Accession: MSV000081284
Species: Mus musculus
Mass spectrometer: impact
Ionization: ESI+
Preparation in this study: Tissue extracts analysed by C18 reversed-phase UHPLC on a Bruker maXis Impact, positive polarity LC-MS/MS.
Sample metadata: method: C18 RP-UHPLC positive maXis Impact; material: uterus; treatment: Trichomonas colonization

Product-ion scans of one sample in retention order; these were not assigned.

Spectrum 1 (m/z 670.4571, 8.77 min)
283.2647  3; 670.4589  100

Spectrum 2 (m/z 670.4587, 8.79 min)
283.2643  9; 667.4521  4; 670.4581  100

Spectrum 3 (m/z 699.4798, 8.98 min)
125.0005  3; 184.0739  100; 226.9486  3; 311.2597  3; 311.2977  7;
313.2753  4; 337.2766  3; 339.2898  12; 340.2890  3; 364.2585  3;
664.4410  3; 696.4923  2; 699.4766  94

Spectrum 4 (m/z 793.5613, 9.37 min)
86.0969  8; 119.0857  3; 146.9827  39; 164.0082  4; 184.0740  100;
185.0760  7; 267.2698  3; 341.3054  5; 577.5183  4; 599.4994  5;
605.5461  9; 606.5490  7; 613.5189  3; 621.4880  14; 622.4898  5;
649.5099  5; 650.5162  3; 651.5349  54; 652.5403  19; 653.5450  15;
654.5544  4; 655.5656  9; 723.4960  6; 728.5184  4; 731.4968  6;
733.5154  6; 745.4795  9; 746.4821  5; 747.4916  4; 754.5255  5;
756.5468  8; 757.5609  4; 782.5682  14; 783.5718  10; 790.5304  5;
790.5720  6

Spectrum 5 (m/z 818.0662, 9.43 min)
120.9670  7; 146.9835  51; 164.0094  9; 184.0739  100; 185.0771  8;
571.4626  5; 599.5101  7; 621.4838  28; 622.4885  10; 629.5480  7;
630.5484  5; 647.4982  13; 648.5008  7; 649.5113  8; 650.5219  6;
673.5215  8; 674.5131  7; 677.5499  5; 745.4782  18; 746.4823  12;
754.5372  13; 755.5392  7; 761.4672  7; 771.4929  20; 772.4908  8;
773.4938  9; 774.5123  10; 775.5306  5; 804.5518  58; 805.5634  20;
806.5582  7; 808.5737  6; 814.5553  8; 815.5504  20; 816.0424  13;
816.5549  18

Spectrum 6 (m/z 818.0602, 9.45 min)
86.0967  6; 146.9820  51; 164.0095  10; 184.0736  100; 185.0788  10;
599.5054  8; 621.4899  23; 622.4922  15; 625.5263  8; 647.4564  6;
647.5014  14; 648.5045  6; 649.5154  12; 650.5214  6; 673.5145  9;
674.5193  6; 695.4714  8; 745.4756  22; 746.4755  12; 754.5358  16;
755.5403  7; 756.4986  6; 757.5287  8; 761.4583  6; 771.4973  17;
772.5056  6; 773.5113  12; 774.5042  7; 782.5599  6; 804.5555  31;
805.5570  24; 806.5565  9; 814.5391  6; 815.5447  13; 816.0392  11;
816.5476  16

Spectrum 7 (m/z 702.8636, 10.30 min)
90.9782  4; 158.9658  18; 184.0724  5; 226.9531  100; 227.9519  4;
294.9361  5; 362.9252  16; 430.9173  5; 698.9968  4; 699.4561  4;
699.4974  10; 699.9975  7

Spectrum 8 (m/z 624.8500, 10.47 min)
158.9648  3; 216.9249  2; 226.9498  4; 393.9690  3; 415.9726  2;
475.9947  2; 477.9909  3; 540.0058  11; 558.0169  3; 622.0282  100;
623.0322  15

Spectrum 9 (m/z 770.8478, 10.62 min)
158.9643  15; 226.8760  4; 226.9520  100; 227.9556  5; 265.9605  3;
294.9430  8; 362.9291  22; 430.9145  16

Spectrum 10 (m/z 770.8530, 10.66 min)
90.9777  5; 158.9651  20; 184.0749  6; 226.9525  100; 227.9553  4;
265.9610  4; 294.9417  8; 362.9286  15; 430.9138  13; 767.5430  3

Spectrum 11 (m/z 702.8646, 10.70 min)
90.9775  6; 129.9863  3; 158.9655  24; 226.9530  100; 227.9570  3;
265.9670  3; 294.9397  8; 362.9289  13; 430.9140  5; 699.4641  2

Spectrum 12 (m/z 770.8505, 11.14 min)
90.9789  4; 129.9892  3; 158.9652  17; 226.9525  100; 227.9545  5;
265.9568  4; 294.9399  7; 362.9279  22; 430.9159  14; 498.8974  4;
768.0272  2

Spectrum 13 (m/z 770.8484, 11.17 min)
90.9776  2; 158.9649  15; 226.9522  100; 227.9553  3; 228.9557  2;
265.9645  4; 294.9384  6; 362.9271  21; 363.9321  2; 430.9142  9

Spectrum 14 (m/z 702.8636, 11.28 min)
90.9773  8; 129.9876  2; 158.9655  20; 226.9524  100; 227.9564  3;
265.9642  3; 294.9387  8; 362.9267  12; 430.9117  5

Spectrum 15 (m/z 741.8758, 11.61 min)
90.9758  12; 129.9899  22; 158.9631  19; 197.9750  6; 226.9529  84;
265.9632  100; 266.9661  6; 294.9403  7; 333.9499  9; 362.9271  8;
401.9381  10; 402.9341  5; 430.9167  5; 469.9300  10

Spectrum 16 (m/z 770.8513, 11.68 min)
90.9765  6; 158.9655  17; 226.9525  100; 227.9548  3; 265.9637  5;
294.9383  8; 362.9286  22; 430.9131  13

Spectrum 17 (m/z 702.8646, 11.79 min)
90.9774  6; 158.9648  23; 226.9525  100; 227.9555  3; 265.9618  2;
294.9413  6; 362.9269  14; 430.9156  4

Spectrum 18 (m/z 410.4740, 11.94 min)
107.9687  5; 186.2207  5; 410.4741  100

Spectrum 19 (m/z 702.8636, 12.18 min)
90.9770  6; 158.9650  24; 226.9520  100; 227.9541  4; 294.9401  6;
362.9267  19; 430.9150  7

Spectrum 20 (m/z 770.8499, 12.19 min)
90.9769  4; 146.9834  3; 158.9652  16; 184.0734  4; 226.9520  100;
227.9554  3; 294.9396  6; 362.9265  28; 430.9136  16; 498.8989  3;
768.5553  2

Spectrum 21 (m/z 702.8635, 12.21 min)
90.9769  9; 158.9651  25; 184.0732  2; 226.9521  100; 227.9542  3;
294.9388  4; 362.9274  13; 430.9164  7

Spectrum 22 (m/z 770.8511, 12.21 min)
90.9767  6; 120.9679  2; 146.9829  4; 158.9657  19; 164.0056  3;
184.0748  9; 216.9215  3; 226.9520  100; 227.9521  2; 288.9227  8;
294.9411  5; 362.9259  20; 424.8970  4; 430.9160  11; 711.5343  2;
768.5639  3
